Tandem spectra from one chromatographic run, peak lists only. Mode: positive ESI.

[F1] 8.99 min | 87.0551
87.0553 [1.00] 87.0915 [0.35] 87.0998 [0.19]

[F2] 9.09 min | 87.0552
75.0541 [0.04] 87.0553 [1.00]

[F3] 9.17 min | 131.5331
78.9989 [0.03] 80.9152 [0.02] 86.0426 [0.02] 86.0603 [0.03] 86.0966 [0.08] 88.0043 [1.00] 90.9765 [0.17] 97.0095 [0.55] 107.8686 [0.02] 111.0203 [0.04] 115.9642 [0.37] 116.9722 [0.03] 121.9661 [0.11]

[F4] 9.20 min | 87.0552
83.3129 [0.07] 87.0553 [1.00]

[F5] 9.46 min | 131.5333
78.9992 [0.02] 86.0598 [0.03] 86.0964 [0.11] 88.0042 [1.00] 90.9767 [0.20] 97.0095 [0.70] 107.0335 [0.02] 111.0202 [0.05] 115.9639 [0.34] 116.9719 [0.05] 121.9660 [0.10]

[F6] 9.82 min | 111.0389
77.9988 [0.05] 78.9985 [0.02] 79.0180 [0.06] 83.0604 [0.01] 87.0041 [0.52] 88.0042 [1.00] 90.9476 [0.05] 94.0286 [0.02] 96.0092 [0.03] 97.0095 [0.46] 99.0136 [0.07] 100.0110 [0.02] 106.0150 [0.02] 108.9584 [0.02]

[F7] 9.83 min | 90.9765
79.0180 [1.00] 88.0043 [0.10] 88.0231 [0.49] 90.9765 [0.09]

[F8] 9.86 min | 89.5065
77.9988 [0.07] 87.0041 [1.00]

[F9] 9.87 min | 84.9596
84.9112 [0.02] 84.9597 [1.00] 85.0397 [0.12] 85.0477 [0.03] 85.0761 [0.10]

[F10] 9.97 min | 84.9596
84.9597 [1.00] 85.0287 [0.03] 85.0396 [0.11] 85.0477 [0.04] 85.0761 [0.11]

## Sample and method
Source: Homo sapiens
Mass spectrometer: Q Exactive
Preparation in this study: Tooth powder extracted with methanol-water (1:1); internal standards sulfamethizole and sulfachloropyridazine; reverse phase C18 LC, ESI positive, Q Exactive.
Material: tooth powder
Extract: methanol-water (1:1)
Clinical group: no disease reported
Method: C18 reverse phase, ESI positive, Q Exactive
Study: phase2 1000 teeth
